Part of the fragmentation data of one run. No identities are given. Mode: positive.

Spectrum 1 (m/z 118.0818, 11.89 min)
m/z 76.9323 (303);
m/z 94.9425 (1000);
m/z 96.0200 (379)

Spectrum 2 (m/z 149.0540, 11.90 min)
m/z 78.9896 (121);
m/z 97.0034 (93);
m/z 105.0339 (1000);
m/z 106.0361 (132);
m/z 120.0817 (89);
m/z 131.9990 (189);
m/z 135.1045 (325);
m/z 140.9508 (121)

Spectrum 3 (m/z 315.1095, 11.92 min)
m/z 105.0326 (104);
m/z 149.0596 (1000);
m/z 150.0620 (143)

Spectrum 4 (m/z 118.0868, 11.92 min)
m/z 74.9173 (82);
m/z 118.0857 (1000)

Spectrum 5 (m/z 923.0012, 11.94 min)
m/z 229.9183 (129);
m/z 245.9347 (138);
m/z 247.9307 (286);
m/z 250.9168 (246);
m/z 319.9345 (209);
m/z 321.9302 (180);
m/z 342.9298 (136);
m/z 362.9226 (109);
m/z 433.9471 (125);
m/z 453.9479 (132);
m/z 454.9299 (123);
m/z 545.9564 (132);
m/z 565.9607 (407);
m/z 566.9592 (167);
m/z 655.9750 (150);
m/z 677.9761 (620);
m/z 789.9868 (1000);
m/z 790.9880 (303)

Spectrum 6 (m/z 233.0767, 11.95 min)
m/z 105.0310 (77);
m/z 113.9707 (33);
m/z 158.9312 (41);
m/z 172.9848 (45);
m/z 174.0130 (38);
m/z 188.9237 (29);
m/z 192.9657 (39);
m/z 211.9387 (39);
m/z 217.8826 (36);
m/z 226.9622 (48);
m/z 228.9162 (33);
m/z 233.0775 (1000)

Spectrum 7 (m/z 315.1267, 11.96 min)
m/z 105.0329 (139);
m/z 149.0590 (1000);
m/z 150.0643 (122)

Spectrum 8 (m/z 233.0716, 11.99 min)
m/z 105.0312 (1000);
m/z 140.0791 (528);
m/z 146.0446 (604);
m/z 146.9974 (340);
m/z 178.9727 (887);
m/z 186.9555 (340);
m/z 201.9359 (793);
m/z 206.1571 (434);
m/z 207.0517 (547);
m/z 209.0690 (453);
m/z 209.9021 (340);
m/z 209.9859 (396);
m/z 210.9351 (642);
m/z 211.9363 (415);
m/z 215.0222 (547);
m/z 216.0322 (472);
m/z 217.0158 (378)

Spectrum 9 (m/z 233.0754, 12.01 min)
m/z 101.0596 (93);
m/z 105.0343 (261);
m/z 150.9472 (65);
m/z 157.1008 (68);
m/z 171.1179 (52);
m/z 172.9554 (55);
m/z 184.9533 (60);
m/z 201.9184 (49);
m/z 209.9340 (144);
m/z 210.9312 (188);
m/z 211.7747 (90);
m/z 217.9337 (46);
m/z 233.0760 (1000)

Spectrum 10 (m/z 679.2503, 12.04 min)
m/z 105.0293 (48);
m/z 219.0933 (41);
m/z 286.9849 (60);
m/z 337.0469 (130);
m/z 337.1052 (408);
m/z 338.1136 (91);
m/z 365.1354 (1000);
m/z 366.1444 (219);
m/z 400.7187 (46);
m/z 443.7400 (43);
m/z 444.3996 (50);
m/z 468.2482 (46);
m/z 478.1649 (60);
m/z 557.3292 (43);
m/z 587.9645 (43);
m/z 607.7739 (62);
m/z 641.3406 (50);
m/z 649.3094 (52)

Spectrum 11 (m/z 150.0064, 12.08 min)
m/z 77.0397 (124);
m/z 105.0346 (1000);
m/z 106.0350 (343);
m/z 120.0795 (184);
m/z 122.0167 (101);
m/z 126.9951 (142);
m/z 131.9719 (124);
m/z 132.0029 (260);
m/z 135.1042 (290)

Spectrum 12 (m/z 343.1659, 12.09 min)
m/z 97.1075 (62);
m/z 105.0354 (149);
m/z 123.0403 (33);
m/z 163.0754 (1000);
m/z 163.1176 (44);
m/z 164.0756 (121);
m/z 190.9591 (31);
m/z 246.9173 (34);
m/z 267.8755 (37);
m/z 293.9623 (40);
m/z 320.9542 (56)

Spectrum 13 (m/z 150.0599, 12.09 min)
m/z 105.0339 (730);
m/z 109.0971 (127);
m/z 110.0070 (130);
m/z 118.0689 (93);
m/z 122.0202 (97);
m/z 130.9753 (93);
m/z 132.0027 (80);
m/z 135.1021 (380);
m/z 140.9519 (87);
m/z 144.9706 (80);
m/z 145.0061 (53);
m/z 150.0635 (1000)

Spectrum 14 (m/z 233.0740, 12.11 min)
m/z 115.9788 (30);
m/z 168.9208 (45);
m/z 179.9983 (24);
m/z 181.9468 (29);
m/z 186.9462 (33);
m/z 191.0062 (30);
m/z 194.9387 (39);
m/z 197.0165 (58);
m/z 197.1311 (26);
m/z 208.9727 (27);
m/z 209.0545 (33);
m/z 211.9345 (109);
m/z 213.9397 (36);
m/z 215.0302 (29);
m/z 218.0689 (33);
m/z 227.9591 (26);
m/z 233.0760 (1000)

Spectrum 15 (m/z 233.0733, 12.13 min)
m/z 105.0334 (667);
m/z 139.0045 (528);
m/z 173.0342 (889);
m/z 181.9500 (500);
m/z 197.1128 (750);
m/z 206.9337 (722);
m/z 206.9706 (667);
m/z 211.9345 (583);
m/z 215.0257 (1000);
m/z 217.9742 (750);
m/z 221.0760 (916);
m/z 228.9582 (805)

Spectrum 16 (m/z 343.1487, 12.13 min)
m/z 77.0382 (53);
m/z 105.0340 (382);
m/z 149.0597 (51);
m/z 163.0760 (1000);
m/z 164.0781 (136);
m/z 210.9009 (39);
m/z 221.0266 (74);
m/z 244.9462 (53);
m/z 253.8476 (39);
m/z 264.9105 (64);
m/z 276.9126 (55);
m/z 287.8925 (83);
m/z 320.8928 (57)

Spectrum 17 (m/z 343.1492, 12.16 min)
m/z 105.0317 (309);
m/z 106.0384 (60);
m/z 163.0753 (1000);
m/z 164.0866 (103);
m/z 235.8217 (51);
m/z 255.8848 (60);
m/z 258.0109 (71);
m/z 281.2788 (51);
m/z 284.2723 (49);
m/z 298.9047 (71);
m/z 328.8581 (49)

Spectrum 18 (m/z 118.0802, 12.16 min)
m/z 76.9319 (1000);
m/z 106.0042 (450)

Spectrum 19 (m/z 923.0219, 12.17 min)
m/z 229.9198 (96);
m/z 230.9261 (88);
m/z 247.9294 (176);
m/z 248.9175 (258);
m/z 250.9112 (127);
m/z 321.9261 (163);
m/z 339.9365 (85);
m/z 341.9337 (88);
m/z 451.9580 (103);
m/z 453.9423 (117);
m/z 543.9513 (86);
m/z 565.9695 (184);
m/z 657.9659 (89);
m/z 677.9788 (325);
m/z 678.9756 (88);
m/z 789.9903 (704);
m/z 790.9926 (151);
m/z 923.0086 (1000)

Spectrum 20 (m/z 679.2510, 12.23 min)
m/z 255.7235 (64);
m/z 310.0562 (77);
m/z 316.9946 (51);
m/z 337.1042 (431);
m/z 338.1062 (75);
m/z 363.4188 (53);
m/z 365.1350 (1000);
m/z 366.1077 (45);
m/z 366.1381 (196);
m/z 367.1442 (58);
m/z 367.7898 (55);
m/z 403.0545 (75);
m/z 430.8188 (51);
m/z 470.7293 (58);
m/z 491.2812 (94);
m/z 575.6235 (60);
m/z 583.5552 (68);
m/z 602.6757 (81)

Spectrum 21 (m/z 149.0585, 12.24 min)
m/z 77.0369 (31);
m/z 105.0323 (154);
m/z 111.9857 (10);
m/z 115.9668 (14);
m/z 122.0202 (18);
m/z 131.0508 (12);
m/z 131.9766 (10);
m/z 132.0007 (17);
m/z 135.1044 (10);
m/z 137.0245 (14);
m/z 137.9977 (17);
m/z 138.0168 (19);
m/z 139.0034 (14);
m/z 149.0594 (1000)

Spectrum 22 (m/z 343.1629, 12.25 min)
m/z 81.0315 (31);
m/z 105.0334 (573);
m/z 149.0623 (35);
m/z 163.0760 (1000);
m/z 164.0757 (107);
m/z 179.1031 (35);
m/z 197.0272 (56);
m/z 202.9866 (49);
m/z 205.0381 (33);
m/z 228.9734 (41);
m/z 245.8902 (40);
m/z 277.9881 (38);
m/z 285.0690 (35);
m/z 286.0090 (54);
m/z 300.9945 (45);
m/z 308.8779 (41);
m/z 327.8669 (35)

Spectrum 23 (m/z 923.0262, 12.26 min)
m/z 229.9236 (168);
m/z 230.9257 (123);
m/z 247.9340 (320);
m/z 249.9273 (88);
m/z 254.9713 (86);
m/z 299.9282 (135);
m/z 321.9299 (359);
m/z 348.9655 (97);
m/z 431.9598 (110);
m/z 433.9503 (144);
m/z 453.9498 (310);
m/z 459.9858 (88);
m/z 565.9531 (277);
m/z 675.9834 (157);
m/z 677.9720 (710);
m/z 678.9755 (181);
m/z 789.9927 (1000);
m/z 790.9908 (131)

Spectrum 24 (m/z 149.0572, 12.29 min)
m/z 99.0038 (22);
m/z 105.0353 (139);
m/z 106.0414 (22);
m/z 132.0063 (42);
m/z 132.1025 (22);
m/z 133.0730 (19);
m/z 135.1046 (62);
m/z 137.0090 (14);
m/z 149.0593 (1000)

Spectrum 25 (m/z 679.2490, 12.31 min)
m/z 90.9792 (58);
m/z 141.0919 (65);
m/z 153.0472 (53);
m/z 280.8604 (65);
m/z 285.0641 (60);
m/z 332.7353 (75);
m/z 337.0277 (73);
m/z 337.1062 (421);
m/z 339.1158 (53);
m/z 365.1377 (1000);
m/z 366.1353 (228);
m/z 395.0817 (55);
m/z 490.3355 (75);
m/z 491.3601 (55);
m/z 510.3078 (78);
m/z 513.8343 (60);
m/z 529.8665 (85);
m/z 539.4722 (78)

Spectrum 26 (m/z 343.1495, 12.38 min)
m/z 95.0477 (73);
m/z 105.0333 (284);
m/z 149.0576 (41);
m/z 163.0743 (1000);
m/z 164.0771 (217);
m/z 165.0833 (41);
m/z 176.9721 (59);
m/z 208.8896 (38);
m/z 218.9069 (32);
m/z 247.0327 (41);
m/z 261.9054 (32);
m/z 282.8829 (33);
m/z 298.8741 (38);
m/z 336.0338 (71)

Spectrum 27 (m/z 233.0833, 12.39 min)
m/z 105.0353 (548);
m/z 155.9723 (661);
m/z 160.9892 (258);
m/z 179.0035 (306);
m/z 181.0372 (484);
m/z 197.0460 (387);
m/z 200.0652 (468);
m/z 201.9622 (403);
m/z 206.9277 (306);
m/z 209.0609 (581);
m/z 210.9296 (1000);
m/z 215.0230 (274);
m/z 215.1398 (323);
m/z 220.9713 (290)

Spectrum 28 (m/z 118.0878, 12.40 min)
m/z 115.9659 (47);
m/z 118.0844 (1000)

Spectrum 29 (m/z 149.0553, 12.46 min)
m/z 85.9444 (15);
m/z 90.9041 (13);
m/z 96.0164 (14);
m/z 96.9874 (17);
m/z 105.0336 (180);
m/z 106.0392 (13);
m/z 106.9144 (22);
m/z 113.9599 (9);
m/z 120.9696 (10);
m/z 122.0179 (12);
m/z 125.9571 (11);
m/z 131.0441 (13);
m/z 135.1032 (24);
m/z 149.0590 (1000)

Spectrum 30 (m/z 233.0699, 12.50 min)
m/z 105.0380 (592);
m/z 175.9740 (316);
m/z 186.9263 (289);
m/z 188.9190 (263);
m/z 191.0882 (210);
m/z 196.9882 (237);
m/z 200.0641 (289);
m/z 206.9387 (263);
m/z 209.0586 (1000);
m/z 219.0647 (355)

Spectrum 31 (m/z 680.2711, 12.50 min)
m/z 105.0287 (38);
m/z 227.0576 (38);
m/z 335.9451 (62);
m/z 337.1071 (499);
m/z 338.0812 (38);
m/z 339.1225 (75);
m/z 364.9829 (44);
m/z 365.1360 (1000);
m/z 366.1359 (245);
m/z 420.7294 (47);
m/z 467.0220 (39);
m/z 503.7393 (49);
m/z 503.8828 (49);
m/z 515.8429 (52);
m/z 567.8547 (51);
m/z 583.3319 (57);
m/z 642.1295 (44);
m/z 663.7495 (46)

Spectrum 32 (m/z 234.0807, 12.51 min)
m/z 105.0419 (575);
m/z 118.9428 (350);
m/z 140.9773 (225);
m/z 175.1169 (312);
m/z 180.9171 (287);
m/z 191.9474 (375);
m/z 192.0137 (275);
m/z 203.0890 (400);
m/z 207.0535 (275);
m/z 211.9580 (412);
m/z 228.9565 (337);
m/z 234.0801 (1000)

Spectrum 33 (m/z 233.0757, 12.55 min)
m/z 105.0346 (84);
m/z 106.0355 (55);
m/z 167.9492 (77);
m/z 168.9192 (84);
m/z 197.0086 (90);
m/z 197.1517 (94);
m/z 204.9464 (52);
m/z 208.9247 (84);
m/z 209.0542 (68);
m/z 214.9096 (65);
m/z 215.0060 (65);
m/z 218.0718 (103);
m/z 229.9420 (113);
m/z 233.0762 (1000)

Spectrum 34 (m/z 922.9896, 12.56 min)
m/z 185.9447 (110);
m/z 229.9225 (121);
m/z 245.9360 (99);
m/z 247.9296 (243);
m/z 250.9116 (126);
m/z 319.9373 (238);
m/z 320.9107 (108);
m/z 321.9309 (267);
m/z 339.9376 (157);
m/z 341.9342 (168);
m/z 433.9379 (240);
m/z 453.9438 (231);
m/z 454.9350 (115);
m/z 563.9669 (114);
m/z 565.9548 (312);
m/z 566.9514 (157);
m/z 677.9793 (813);
m/z 789.9896 (1000)

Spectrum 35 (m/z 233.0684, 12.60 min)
m/z 105.0278 (1000);
m/z 105.0417 (773);
m/z 106.0353 (568);
m/z 119.0023 (386);
m/z 179.0057 (1000);
m/z 188.9196 (659);
m/z 197.0130 (454);
m/z 198.0161 (750);
m/z 203.8689 (432);
m/z 204.0155 (477);
m/z 209.0667 (795);
m/z 210.0647 (591);
m/z 211.9334 (614);
m/z 214.0578 (795);
m/z 215.0322 (931);
m/z 227.8998 (523);
m/z 228.9585 (500)

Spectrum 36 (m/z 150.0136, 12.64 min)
m/z 95.0413 (149);
m/z 100.0228 (73);
m/z 104.0078 (93);
m/z 104.9722 (113);
m/z 105.0349 (1000);
m/z 106.0363 (109);
m/z 122.0229 (101);
m/z 131.9693 (93);
m/z 132.0028 (77);
m/z 135.1003 (153);
m/z 139.9713 (137);
m/z 140.9508 (97);
m/z 150.0155 (553)

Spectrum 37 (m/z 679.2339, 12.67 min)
m/z 83.0260 (56);
m/z 337.1051 (440);
m/z 338.1015 (162);
m/z 365.0948 (151);
m/z 365.1354 (1000);
m/z 365.4002 (75);
m/z 366.1424 (185);
m/z 421.3323 (53);
m/z 502.0019 (54);
m/z 516.7107 (54);
m/z 574.3212 (48);
m/z 585.4399 (63);
m/z 585.6387 (49);
m/z 588.8808 (49);
m/z 594.3509 (41);
m/z 597.8097 (39);
m/z 610.4127 (82);
m/z 662.9998 (51)

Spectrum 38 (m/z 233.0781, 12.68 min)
m/z 105.0348 (66);
m/z 106.0343 (78);
m/z 163.0707 (102);
m/z 165.1059 (48);
m/z 187.0245 (66);
m/z 188.9292 (69);
m/z 207.0600 (66);
m/z 209.0526 (66);
m/z 211.9889 (69);
m/z 215.0281 (102);
m/z 218.0744 (102);
m/z 219.9572 (66);
m/z 226.9148 (60);
m/z 233.0757 (1000)

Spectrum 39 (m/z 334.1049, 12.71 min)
m/z 87.0390 (36);
m/z 89.0575 (104);
m/z 105.0318 (231);
m/z 141.1689 (30);
m/z 149.0601 (1000);
m/z 150.0627 (112);
m/z 151.0730 (40);
m/z 221.8813 (34);
m/z 303.3644 (45);
m/z 315.0023 (30);
m/z 317.2191 (40);
m/z 331.2044 (30)

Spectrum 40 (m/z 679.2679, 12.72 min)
m/z 310.8811 (62);
m/z 337.0634 (49);
m/z 337.1053 (219);
m/z 338.1113 (184);
m/z 363.0297 (47);
m/z 365.1367 (1000);
m/z 366.1498 (175);
m/z 367.1553 (122);
m/z 440.7865 (64);
m/z 501.7714 (54);
m/z 502.0632 (62);
m/z 521.5008 (78);
m/z 550.5042 (74);
m/z 555.1325 (50);
m/z 572.9986 (80);
m/z 596.7515 (54);
m/z 620.1687 (49);
m/z 641.3182 (56)

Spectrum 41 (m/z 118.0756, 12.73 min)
m/z 90.9039 (1000);
m/z 94.9369 (889)

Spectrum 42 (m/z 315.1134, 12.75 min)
m/z 105.0339 (143);
m/z 149.0597 (1000);
m/z 150.0628 (181)

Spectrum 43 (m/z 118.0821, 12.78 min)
m/z 76.9312 (73);
m/z 94.9444 (67);
m/z 95.9882 (75);
m/z 104.0192 (80);
m/z 118.0858 (1000)

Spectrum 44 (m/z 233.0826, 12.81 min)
m/z 97.0676 (233);
m/z 105.0334 (1000);
m/z 119.9806 (188);
m/z 135.9249 (150);
m/z 157.1008 (120);
m/z 160.9830 (165);
m/z 162.9989 (143);
m/z 176.9227 (158);
m/z 191.0564 (128);
m/z 192.0264 (226);
m/z 192.0934 (226);
m/z 197.0092 (180);
m/z 198.9910 (165);
m/z 209.0678 (632);
m/z 210.9922 (128);
m/z 218.0686 (429);
m/z 221.0706 (135);
m/z 228.9583 (150)

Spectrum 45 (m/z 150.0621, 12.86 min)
m/z 105.0325 (697);
m/z 122.1026 (204);
m/z 132.0078 (167);
m/z 133.0500 (144);
m/z 135.1050 (644);
m/z 136.1037 (212);
m/z 139.0125 (227);
m/z 141.9485 (167);
m/z 150.0634 (1000)

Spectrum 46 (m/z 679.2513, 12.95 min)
m/z 126.0304 (36);
m/z 272.9812 (43);
m/z 337.0999 (339);
m/z 338.1036 (65);
m/z 365.0848 (86);
m/z 365.1322 (1000);
m/z 366.1344 (141);
m/z 367.1397 (84);
m/z 425.1113 (36);
m/z 459.3572 (47);
m/z 484.8014 (41);
m/z 491.9558 (39);
m/z 511.4791 (34);
m/z 528.8210 (39);
m/z 550.9761 (47);
m/z 556.7090 (36);
m/z 572.8557 (34);
m/z 598.7205 (37)

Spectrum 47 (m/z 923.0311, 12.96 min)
m/z 185.9519 (124);
m/z 229.9228 (154);
m/z 247.9298 (212);
m/z 250.9135 (230);
m/z 319.9277 (118);
m/z 321.9272 (228);
m/z 339.9415 (210);
m/z 341.9319 (146);
m/z 413.9379 (126);
m/z 431.9488 (120);
m/z 433.9428 (202);
m/z 453.9473 (230);
m/z 543.9633 (144);
m/z 565.9639 (294);
m/z 677.9824 (694);
m/z 789.9957 (1000);
m/z 790.9853 (116);
m/z 808.0002 (132)

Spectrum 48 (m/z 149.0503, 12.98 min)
m/z 105.0325 (1000);
m/z 120.0287 (96);
m/z 126.9702 (93);
m/z 132.0018 (57);
m/z 134.0985 (71);
m/z 140.0141 (93)

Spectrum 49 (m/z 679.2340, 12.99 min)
m/z 132.9891 (78);
m/z 149.0680 (102);
m/z 209.0738 (52);
m/z 337.1034 (622);
m/z 338.1106 (87);
m/z 365.0748 (97);
m/z 365.1358 (1000);
m/z 366.1412 (494);
m/z 392.8791 (64);
m/z 417.0808 (64);
m/z 433.0594 (102);
m/z 477.0558 (71);
m/z 499.4169 (99);
m/z 505.7650 (78);
m/z 510.7857 (54);
m/z 558.1406 (64);
m/z 585.9824 (90);
m/z 613.1720 (69)

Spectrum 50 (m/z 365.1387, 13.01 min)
m/z 86.1030 (20);
m/z 145.0401 (27);
m/z 149.0202 (31);
m/z 197.0112 (26);
m/z 215.0229 (19);
m/z 245.1463 (22);
m/z 260.9256 (31);
m/z 274.9349 (36);
m/z 286.8742 (22);
m/z 317.2383 (32);
m/z 328.9046 (20);
m/z 340.9207 (21);
m/z 353.4062 (29);
m/z 365.1351 (1000)

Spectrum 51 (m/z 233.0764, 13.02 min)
m/z 115.9571 (55);
m/z 137.0933 (87);
m/z 163.0066 (90);
m/z 165.0263 (55);
m/z 168.9500 (57);
m/z 190.1089 (79);
m/z 197.0156 (114);
m/z 199.0461 (55);
m/z 205.8931 (90);
m/z 209.0644 (63);
m/z 209.9461 (139);
m/z 215.0259 (188);
m/z 216.0212 (44);
m/z 218.0693 (199);
m/z 223.0129 (49);
m/z 224.0717 (79);
m/z 233.0791 (1000)

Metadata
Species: Homo sapiens
MS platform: maXis
Study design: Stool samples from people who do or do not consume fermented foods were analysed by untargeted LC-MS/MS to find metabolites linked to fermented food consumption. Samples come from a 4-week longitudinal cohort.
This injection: material: feces
Project: Danone fermentation study
